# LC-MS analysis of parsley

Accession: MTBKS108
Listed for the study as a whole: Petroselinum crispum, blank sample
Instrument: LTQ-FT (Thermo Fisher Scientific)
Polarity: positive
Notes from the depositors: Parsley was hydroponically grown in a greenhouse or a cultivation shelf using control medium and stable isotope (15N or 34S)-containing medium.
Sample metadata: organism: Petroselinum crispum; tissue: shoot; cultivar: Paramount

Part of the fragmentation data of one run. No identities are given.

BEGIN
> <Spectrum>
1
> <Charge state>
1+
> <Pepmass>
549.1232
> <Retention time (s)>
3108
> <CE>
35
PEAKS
301.0496; 100
463.0654; 6
END

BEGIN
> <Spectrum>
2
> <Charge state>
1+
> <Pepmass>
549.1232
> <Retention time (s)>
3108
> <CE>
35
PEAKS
301.1508; 100
302.1198; 5
463.0213; 6
END

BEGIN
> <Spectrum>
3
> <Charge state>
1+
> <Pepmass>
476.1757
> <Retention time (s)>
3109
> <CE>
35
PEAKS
155.0324; 8
170.0852; 18
178.9764; 9
211.0512; 100
319.1353; 24
405.0904; 8
422.9826; 11
440.4170; 6
441.1449; 16
458.4007; 5
459.2182; 15
END

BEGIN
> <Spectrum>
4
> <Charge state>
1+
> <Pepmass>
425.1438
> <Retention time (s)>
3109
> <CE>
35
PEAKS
178.1632; 9
219.1337; 9
225.2245; 6
230.1459; 8
261.2311; 6
267.2711; 12
338.2563; 13
351.2560; 7
353.8243; 6
364.6526; 13
379.3057; 22
383.0573; 11
389.2788; 17
392.9830; 8
396.9994; 10
406.2537; 16
407.2827; 100
415.6838; 9
END

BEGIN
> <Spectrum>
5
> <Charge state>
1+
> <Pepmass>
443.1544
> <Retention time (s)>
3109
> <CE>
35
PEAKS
177.2166; 12
234.8908; 9
236.9888; 21
285.1785; 12
311.0806; 11
361.3510; 8
366.3808; 10
387.9511; 9
396.7861; 17
398.3929; 10
399.3385; 64
400.1951; 11
407.0518; 27
415.3102; 37
416.3735; 9
418.2159; 18
425.1096; 100
428.0682; 9
END

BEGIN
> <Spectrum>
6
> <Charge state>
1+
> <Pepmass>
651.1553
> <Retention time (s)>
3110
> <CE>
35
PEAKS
271.0621; 100
433.1595; 5
519.1098; 57
565.1140; 5
END

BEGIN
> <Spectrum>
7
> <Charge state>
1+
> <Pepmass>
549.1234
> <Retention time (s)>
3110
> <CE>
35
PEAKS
301.1641; 100
302.1136; 6
463.0670; 4
END

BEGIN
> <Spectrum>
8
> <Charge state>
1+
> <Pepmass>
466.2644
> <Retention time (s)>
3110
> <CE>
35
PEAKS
137.1313; 8
241.0370; 11
258.2603; 25
259.0191; 29
269.1714; 6
276.8969; 7
286.7768; 4
294.9572; 93
304.0488; 7
317.0879; 6
330.1335; 8
380.3169; 7
421.4810; 18
422.3053; 100
448.2951; 15
449.3388; 5
END

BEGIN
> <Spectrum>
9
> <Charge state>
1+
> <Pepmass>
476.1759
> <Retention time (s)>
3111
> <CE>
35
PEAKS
155.0518; 5
169.9778; 21
179.0326; 10
210.9912; 100
301.2061; 4
319.1792; 24
405.2174; 6
423.0847; 10
441.1159; 20
458.3964; 5
459.1648; 17
END

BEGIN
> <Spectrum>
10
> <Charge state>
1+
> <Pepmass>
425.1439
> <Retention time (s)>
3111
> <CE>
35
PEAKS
217.1662; 14
261.0899; 22
275.0740; 15
280.7989; 20
293.3271; 16
295.3423; 19
310.1606; 19
311.1885; 23
312.2224; 34
365.2061; 16
381.4203; 13
388.4052; 21
389.1969; 15
395.1309; 17
397.3700; 55
406.3089; 100
407.2597; 90
410.3300; 20
END

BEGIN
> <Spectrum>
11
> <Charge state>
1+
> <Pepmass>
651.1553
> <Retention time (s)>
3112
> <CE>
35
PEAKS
271.0422; 100
433.1957; 5
519.1121; 63
565.2268; 5
END

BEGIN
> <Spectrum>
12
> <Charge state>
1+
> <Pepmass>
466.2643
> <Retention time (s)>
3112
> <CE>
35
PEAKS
137.0208; 8
241.0258; 12
269.2040; 4
294.9748; 100
317.2188; 4
330.1309; 10
421.4072; 19
422.2024; 56
448.1411; 9
END

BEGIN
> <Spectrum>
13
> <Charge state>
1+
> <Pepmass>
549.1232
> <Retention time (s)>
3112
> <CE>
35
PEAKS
301.1066; 100
302.1236; 6
463.0543; 4
END

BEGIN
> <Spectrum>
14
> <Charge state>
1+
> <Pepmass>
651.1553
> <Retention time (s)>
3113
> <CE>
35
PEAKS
271.0813; 100
272.1049; 70
434.1666; 6
519.1454; 38
520.1153; 74
566.1325; 7
END

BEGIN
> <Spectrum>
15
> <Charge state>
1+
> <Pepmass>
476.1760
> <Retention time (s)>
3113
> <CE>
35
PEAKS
154.9750; 6
169.9981; 16
179.0486; 8
211.0559; 100
301.2192; 5
319.1281; 22
405.1908; 10
422.9298; 10
440.9611; 19
458.5392; 8
459.2093; 15
END

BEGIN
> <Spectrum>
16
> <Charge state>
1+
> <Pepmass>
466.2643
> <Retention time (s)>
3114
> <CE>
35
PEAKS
137.0848; 4
223.0655; 4
241.0470; 16
259.0527; 33
269.2897; 4
293.8138; 5
294.9346; 100
317.1275; 6
330.2523; 9
421.6832; 29
422.3017; 28
448.4270; 6
END

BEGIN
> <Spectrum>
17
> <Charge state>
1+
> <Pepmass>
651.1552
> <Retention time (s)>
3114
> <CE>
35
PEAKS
271.1115; 100
272.0976; 83
434.1509; 6
519.1133; 34
520.1252; 83
566.2106; 9
END

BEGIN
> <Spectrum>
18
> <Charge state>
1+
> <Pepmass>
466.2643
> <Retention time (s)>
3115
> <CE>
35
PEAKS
201.0646; 21
203.2274; 11
242.0995; 10
258.3219; 35
259.7181; 25
269.8931; 14
294.9108; 85
296.0598; 53
333.2712; 9
381.3211; 15
384.2539; 11
392.9673; 9
403.4488; 9
420.7190; 24
421.3976; 9
423.1915; 74
432.2518; 8
449.2778; 100
END

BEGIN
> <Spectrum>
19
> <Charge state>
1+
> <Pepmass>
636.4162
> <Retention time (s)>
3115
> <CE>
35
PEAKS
190.9851; 7
234.9369; 13
264.9369; 11
278.8983; 11
297.2709; 6
309.1194; 17
323.0621; 10
353.0906; 6
367.0208; 14
411.0361; 9
473.1896; 16
513.1351; 12
517.2593; 15
588.8720; 12
592.2814; 7
600.2681; 16
618.2015; 100
619.1024; 79
END

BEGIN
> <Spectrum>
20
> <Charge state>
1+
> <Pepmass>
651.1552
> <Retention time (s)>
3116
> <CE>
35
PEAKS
271.0958; 100
272.0828; 68
434.1094; 5
519.1715; 33
520.0952; 64
566.1778; 7
END

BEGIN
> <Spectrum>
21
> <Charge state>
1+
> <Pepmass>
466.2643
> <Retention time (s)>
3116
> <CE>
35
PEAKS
201.1700; 28
203.2222; 12
219.1718; 13
241.2470; 18
258.7503; 77
259.9533; 47
294.7822; 94
295.9726; 99
305.3034; 14
407.2596; 13
409.1930; 14
420.6510; 27
423.2484; 58
431.3753; 13
432.1143; 14
449.2790; 100
450.4998; 16
451.4939; 19
END

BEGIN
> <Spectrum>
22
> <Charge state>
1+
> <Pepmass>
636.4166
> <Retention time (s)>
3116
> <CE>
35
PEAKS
234.8450; 16
271.1866; 16
272.1859; 12
278.8739; 7
309.0517; 18
322.9023; 12
367.2191; 10
411.2651; 10
454.9028; 11
473.1053; 11
499.0615; 7
504.2297; 7
513.1025; 14
517.2079; 16
592.3240; 9
600.2783; 23
618.1906; 100
619.2933; 81
END

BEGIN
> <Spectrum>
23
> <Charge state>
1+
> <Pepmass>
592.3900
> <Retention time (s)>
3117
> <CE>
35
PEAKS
190.7735; 16
195.0259; 11
220.9388; 18
234.2622; 9
234.9708; 24
239.0662; 17
265.0985; 12
278.9058; 40
293.0115; 8
297.2592; 78
309.9865; 14
323.0402; 32
336.9600; 71
341.2643; 97
380.4345; 20
381.1267; 100
574.0421; 25
575.3024; 8
END

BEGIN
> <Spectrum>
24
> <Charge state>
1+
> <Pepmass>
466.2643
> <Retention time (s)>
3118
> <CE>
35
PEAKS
137.1173; 14
201.2289; 29
202.9297; 11
258.7436; 65
259.7836; 29
269.1902; 13
287.2905; 9
295.2038; 93
296.1113; 60
318.1660; 11
330.3871; 9
333.0668; 14
420.7801; 27
423.3235; 16
431.3832; 16
449.2306; 100
451.8065; 11
458.0234; 16
END

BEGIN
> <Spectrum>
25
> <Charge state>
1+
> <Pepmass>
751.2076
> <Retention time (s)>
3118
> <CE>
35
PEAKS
271.0904; 61
433.0249; 7
503.2502; 4
519.1563; 100
704.0143; 5
704.9948; 6
733.2982; 4
END

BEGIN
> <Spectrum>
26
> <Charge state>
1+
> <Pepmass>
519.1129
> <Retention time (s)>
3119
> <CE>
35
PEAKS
271.0685; 100
433.1201; 13
END

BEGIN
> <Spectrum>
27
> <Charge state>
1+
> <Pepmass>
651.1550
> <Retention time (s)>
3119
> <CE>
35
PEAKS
271.0737; 100
272.1159; 66
273.0842; 57
433.1820; 4
435.2162; 8
519.1123; 16
520.2886; 31
521.1214; 94
567.1548; 9
END

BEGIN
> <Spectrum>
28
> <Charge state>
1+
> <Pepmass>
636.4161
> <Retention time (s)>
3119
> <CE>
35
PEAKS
190.7823; 5
234.7703; 9
265.2102; 5
274.2008; 6
278.9186; 7
309.1029; 7
322.8516; 10
367.0494; 9
411.0937; 10
429.1645; 6
455.0127; 5
473.3997; 14
513.1431; 14
517.1799; 9
590.0876; 5
600.4634; 17
618.2508; 100
619.1422; 49
END

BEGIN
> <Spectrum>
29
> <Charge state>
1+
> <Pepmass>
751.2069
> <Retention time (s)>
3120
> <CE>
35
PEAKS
271.1115; 61
433.1303; 7
503.2128; 5
519.1226; 100
704.0880; 6
705.0107; 6
END

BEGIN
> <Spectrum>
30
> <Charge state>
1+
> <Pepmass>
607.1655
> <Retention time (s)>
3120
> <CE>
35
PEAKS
271.0931; 100
475.1332; 67
END

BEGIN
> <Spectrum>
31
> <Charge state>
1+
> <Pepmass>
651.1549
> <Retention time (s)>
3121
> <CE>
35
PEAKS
271.0776; 100
272.0607; 65
273.0386; 66
435.1591; 6
477.2083; 6
519.1149; 17
520.2302; 34
521.1857; 83
567.1942; 9
END

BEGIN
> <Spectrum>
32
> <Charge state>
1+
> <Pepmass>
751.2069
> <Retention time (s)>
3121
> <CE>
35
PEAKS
271.0638; 69
272.1428; 27
433.1292; 7
434.1300; 5
503.2837; 6
504.1919; 5
519.1075; 100
520.2062; 81
734.1636; 5
END

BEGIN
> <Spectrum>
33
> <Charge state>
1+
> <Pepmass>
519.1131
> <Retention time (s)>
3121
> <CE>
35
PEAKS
271.0454; 100
433.0728; 17
END

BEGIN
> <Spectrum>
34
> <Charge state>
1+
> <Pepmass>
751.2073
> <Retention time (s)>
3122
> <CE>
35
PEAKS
271.1095; 70
272.1148; 23
433.1459; 7
503.2280; 5
519.1545; 100
520.0985; 60
END

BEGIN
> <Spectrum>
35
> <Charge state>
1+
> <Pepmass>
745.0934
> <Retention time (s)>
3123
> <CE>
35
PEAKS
703.9683; 100
721.5807; 14
END

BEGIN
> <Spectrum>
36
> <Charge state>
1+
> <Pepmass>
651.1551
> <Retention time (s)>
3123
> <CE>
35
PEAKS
271.0690; 100
272.0641; 81
273.0445; 48
519.2438; 24
520.1342; 42
521.0589; 82
567.1471; 9
END

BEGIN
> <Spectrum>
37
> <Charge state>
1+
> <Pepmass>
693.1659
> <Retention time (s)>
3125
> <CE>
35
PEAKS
271.0424; 100
519.1003; 35
607.0872; 15
675.2795; 6
END

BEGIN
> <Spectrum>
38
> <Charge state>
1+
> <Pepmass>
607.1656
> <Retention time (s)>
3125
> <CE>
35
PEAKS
271.0585; 93
272.0771; 98
475.2491; 32
476.1612; 100
END

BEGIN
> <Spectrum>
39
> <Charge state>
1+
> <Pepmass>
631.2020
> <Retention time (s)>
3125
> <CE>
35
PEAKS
291.1876; 18
297.1968; 5
301.0190; 8
323.1907; 52
365.1082; 30
383.2505; 5
401.0984; 6
495.3616; 5
535.3884; 10
553.1001; 24
569.3038; 10
571.1619; 62
583.3345; 10
585.4846; 6
587.4443; 48
595.2551; 15
599.2141; 9
613.2117; 100
END

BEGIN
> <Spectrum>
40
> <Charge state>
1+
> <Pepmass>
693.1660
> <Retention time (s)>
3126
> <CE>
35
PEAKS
271.1019; 100
519.1018; 35
607.0389; 12
675.0291; 5
END

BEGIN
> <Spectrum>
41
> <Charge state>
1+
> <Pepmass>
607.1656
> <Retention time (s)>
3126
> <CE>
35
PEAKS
271.0704; 94
272.0866; 95
404.1638; 4
475.2929; 33
476.2175; 100
END

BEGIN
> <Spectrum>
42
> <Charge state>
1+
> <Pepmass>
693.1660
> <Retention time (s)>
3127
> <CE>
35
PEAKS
271.1261; 100
272.1364; 6
519.1514; 37
607.1392; 15
675.1747; 5
END

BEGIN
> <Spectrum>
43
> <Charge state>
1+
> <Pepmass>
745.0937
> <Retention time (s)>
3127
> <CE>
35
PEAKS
571.9911; 4
582.3923; 7
674.0903; 4
703.9111; 100
720.6936; 7
721.6451; 14
726.1336; 5
727.2966; 6
END

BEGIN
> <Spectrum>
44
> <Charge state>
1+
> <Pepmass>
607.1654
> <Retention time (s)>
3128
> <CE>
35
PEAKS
271.0774; 84
272.0670; 94
404.1362; 4
475.0723; 24
476.1130; 100
END

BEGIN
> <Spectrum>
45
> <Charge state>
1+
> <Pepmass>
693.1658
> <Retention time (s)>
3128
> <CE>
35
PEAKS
271.0877; 100
272.0801; 8
519.1063; 35
520.1698; 5
607.0782; 14
END

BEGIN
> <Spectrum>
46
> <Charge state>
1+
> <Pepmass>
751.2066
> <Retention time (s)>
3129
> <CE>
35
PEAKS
271.0908; 66
272.0885; 46
273.0194; 24
433.0188; 5
434.1544; 5
435.2333; 5
503.2730; 5
505.3008; 6
519.1525; 46
520.1464; 84
521.0862; 100
END

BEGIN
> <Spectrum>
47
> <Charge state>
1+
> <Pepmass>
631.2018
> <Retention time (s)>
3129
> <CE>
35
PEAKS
291.1572; 13
301.1236; 18
308.9275; 9
323.1473; 47
365.1806; 30
383.3529; 12
439.1232; 8
466.4305; 9
535.2934; 23
551.3246; 9
569.4528; 14
571.1340; 66
585.1341; 10
587.3212; 67
595.1628; 28
599.2386; 29
603.6450; 20
613.2957; 100
END

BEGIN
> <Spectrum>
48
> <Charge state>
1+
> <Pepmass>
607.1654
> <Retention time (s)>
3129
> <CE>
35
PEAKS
271.1620; 90
272.1489; 56
273.1444; 60
405.1118; 4
475.1501; 13
476.1804; 26
477.2100; 100
END

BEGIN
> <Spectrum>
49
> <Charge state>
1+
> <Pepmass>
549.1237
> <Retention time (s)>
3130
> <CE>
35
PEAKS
301.1277; 100
END

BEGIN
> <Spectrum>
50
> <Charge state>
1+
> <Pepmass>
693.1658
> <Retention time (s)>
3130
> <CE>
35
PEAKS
271.0874; 100
519.0947; 36
607.0378; 16
END

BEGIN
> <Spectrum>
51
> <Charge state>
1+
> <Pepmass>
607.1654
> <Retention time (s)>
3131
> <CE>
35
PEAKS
271.1082; 74
272.0828; 45
273.1138; 49
474.9692; 22
476.0178; 25
477.1860; 100
537.5519; 4
591.0307; 6
END

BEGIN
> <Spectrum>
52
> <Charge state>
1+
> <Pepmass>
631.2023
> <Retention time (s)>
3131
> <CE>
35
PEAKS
291.2316; 11
323.1039; 39
365.3887; 8
434.3205; 13
439.1255; 10
535.2801; 8
539.1686; 7
545.2554; 18
549.6099; 12
552.8661; 24
571.2265; 48
576.5994; 8
586.4847; 31
587.3366; 100
595.4922; 40
599.3525; 37
601.4007; 8
613.1809; 95
END

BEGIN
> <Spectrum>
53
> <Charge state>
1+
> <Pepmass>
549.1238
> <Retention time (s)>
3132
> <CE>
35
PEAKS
301.1291; 100
END

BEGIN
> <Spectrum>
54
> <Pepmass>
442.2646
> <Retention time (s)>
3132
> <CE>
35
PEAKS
133.0113; 5
150.0923; 5
227.1427; 7
264.8533; 6
292.9149; 43
294.9589; 100
298.2810; 6
352.2806; 5
382.9690; 5
384.0906; 6
406.2686; 5
414.2161; 5
415.2697; 7
423.1985; 20
424.3758; 49
425.2549; 15
427.8128; 13
433.3857; 5
END

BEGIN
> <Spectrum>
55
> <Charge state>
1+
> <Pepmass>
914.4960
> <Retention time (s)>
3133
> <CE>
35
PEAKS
295.2816; 8
368.7676; 6
559.0582; 10
572.0992; 7
590.2833; 15
666.0137; 100
684.2000; 8
689.9067; 6
711.1067; 14
726.5598; 10
752.5527; 23
781.9114; 8
788.0345; 9
791.2812; 8
851.9692; 12
878.1515; 9
887.0221; 20
896.1977; 34
END

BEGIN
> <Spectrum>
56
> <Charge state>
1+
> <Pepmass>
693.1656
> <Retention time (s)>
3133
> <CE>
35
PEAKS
271.0161; 100
272.0493; 83
273.1043; 46
315.0715; 25
447.2106; 5
477.1957; 6
519.1226; 14
520.1578; 28
521.1271; 40
563.0388; 9
607.6105; 7
608.5551; 11
609.1981; 17
676.2463; 5
677.2984; 10
END

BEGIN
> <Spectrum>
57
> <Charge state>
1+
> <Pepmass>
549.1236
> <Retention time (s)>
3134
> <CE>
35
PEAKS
301.0609; 100
END

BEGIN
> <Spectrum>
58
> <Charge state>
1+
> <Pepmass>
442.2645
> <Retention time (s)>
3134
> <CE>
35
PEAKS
132.8974; 13
149.9188; 8
202.0723; 5
241.0160; 13
258.8454; 21
262.8658; 29
292.3627; 15
293.0629; 39
293.7005; 6
295.0228; 84
316.0063; 4
392.3816; 4
396.4259; 7
406.4102; 7
424.3305; 100
425.2682; 8
END

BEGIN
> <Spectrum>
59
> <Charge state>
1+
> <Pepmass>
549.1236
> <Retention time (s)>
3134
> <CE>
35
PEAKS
301.1344; 100
302.0991; 8
END

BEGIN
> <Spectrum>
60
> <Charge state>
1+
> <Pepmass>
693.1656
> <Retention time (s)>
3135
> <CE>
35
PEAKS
270.9990; 100
272.0360; 79
273.0933; 51
299.0078; 6
315.0553; 71
477.1771; 5
519.0540; 17
520.0723; 26
521.1707; 41
563.2081; 26
607.3063; 4
608.0986; 6
609.2031; 30
676.4539; 6
677.2540; 7
END

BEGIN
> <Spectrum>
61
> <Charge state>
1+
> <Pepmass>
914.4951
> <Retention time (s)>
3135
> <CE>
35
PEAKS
260.2933; 21
418.2975; 35
436.2413; 28
440.8003; 14
628.3945; 15
665.0908; 39
666.1155; 93
683.1874; 36
692.1696; 25
707.7682; 27
738.4976; 42
784.0919; 15
842.9918; 15
852.1508; 100
864.0283; 18
866.7186; 18
870.3431; 22
896.0508; 72
END

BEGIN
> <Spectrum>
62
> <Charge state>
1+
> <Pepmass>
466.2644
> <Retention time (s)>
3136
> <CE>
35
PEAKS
241.1045; 8
258.2945; 19
259.0140; 39
269.1786; 5
294.9951; 100
317.2375; 5
421.2272; 5
422.1787; 44
448.3975; 12
449.2118; 7
END

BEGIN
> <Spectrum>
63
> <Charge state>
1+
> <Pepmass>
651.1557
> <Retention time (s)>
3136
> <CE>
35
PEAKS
271.0329; 100
433.0779; 5
519.0943; 62
565.0398; 5
END

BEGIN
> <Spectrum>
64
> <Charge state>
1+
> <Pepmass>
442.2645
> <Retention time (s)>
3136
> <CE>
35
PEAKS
132.9485; 8
145.0318; 6
163.0443; 5
177.1353; 4
240.8305; 6
259.0168; 25
266.9744; 4
292.9702; 31
295.0659; 100
310.0717; 6
422.0307; 5
423.8241; 29
424.4373; 36
425.1396; 24
END

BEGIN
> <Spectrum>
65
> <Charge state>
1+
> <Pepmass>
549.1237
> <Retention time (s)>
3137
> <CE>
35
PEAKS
301.1661; 100
302.1190; 5
END

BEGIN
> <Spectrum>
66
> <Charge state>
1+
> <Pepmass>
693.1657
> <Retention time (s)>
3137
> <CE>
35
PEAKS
271.0086; 53
272.0675; 45
273.1859; 15
299.2088; 8
315.1025; 100
477.1978; 5
519.0787; 12
520.1294; 20
521.1602; 15
563.1092; 41
608.1441; 11
609.2061; 14
END

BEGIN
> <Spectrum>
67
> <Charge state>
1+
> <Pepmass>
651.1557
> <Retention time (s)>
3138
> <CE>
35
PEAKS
271.0305; 100
433.1666; 5
519.0789; 62
565.1035; 5
END

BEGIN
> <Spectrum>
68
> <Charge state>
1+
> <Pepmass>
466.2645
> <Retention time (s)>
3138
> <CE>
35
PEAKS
175.1577; 6
177.1904; 4
241.1277; 11
251.0567; 6
258.7130; 56
269.1181; 8
273.1382; 5
287.0763; 7
294.9157; 100
317.1547; 7
329.9206; 8
406.8068; 4
421.1342; 8
422.2683; 43
449.4774; 6
END

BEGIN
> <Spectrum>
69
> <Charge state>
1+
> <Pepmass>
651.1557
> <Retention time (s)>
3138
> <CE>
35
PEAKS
271.0734; 100
272.1742; 70
433.1333; 4
434.1730; 4
519.1721; 37
520.1100; 69
566.1843; 7
END

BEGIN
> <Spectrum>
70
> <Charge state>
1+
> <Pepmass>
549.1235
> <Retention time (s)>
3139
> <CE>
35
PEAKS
301.1275; 100
302.0897; 8
END

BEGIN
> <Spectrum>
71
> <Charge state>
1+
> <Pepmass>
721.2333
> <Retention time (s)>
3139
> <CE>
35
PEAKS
271.0878; 100
433.0361; 48
559.3447; 8
END

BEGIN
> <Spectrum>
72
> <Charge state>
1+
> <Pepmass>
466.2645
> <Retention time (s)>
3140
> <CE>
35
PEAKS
259.0700; 5
269.0289; 5
287.1721; 5
294.3333; 8
295.0161; 26
380.2860; 9
421.4023; 33
422.2519; 100
423.2604; 8
430.5172; 4
438.4475; 6
448.1985; 12
449.1582; 20
457.8220; 7
END

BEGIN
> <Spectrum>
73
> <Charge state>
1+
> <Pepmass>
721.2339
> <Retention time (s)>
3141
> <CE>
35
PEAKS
271.0952; 100
433.0707; 45
559.1591; 8
END

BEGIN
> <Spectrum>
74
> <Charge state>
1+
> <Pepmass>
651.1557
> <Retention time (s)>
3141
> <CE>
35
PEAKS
271.1332; 100
272.0804; 55
434.1592; 4
519.1717; 36
520.0852; 56
565.0750; 4
566.1655; 6
END
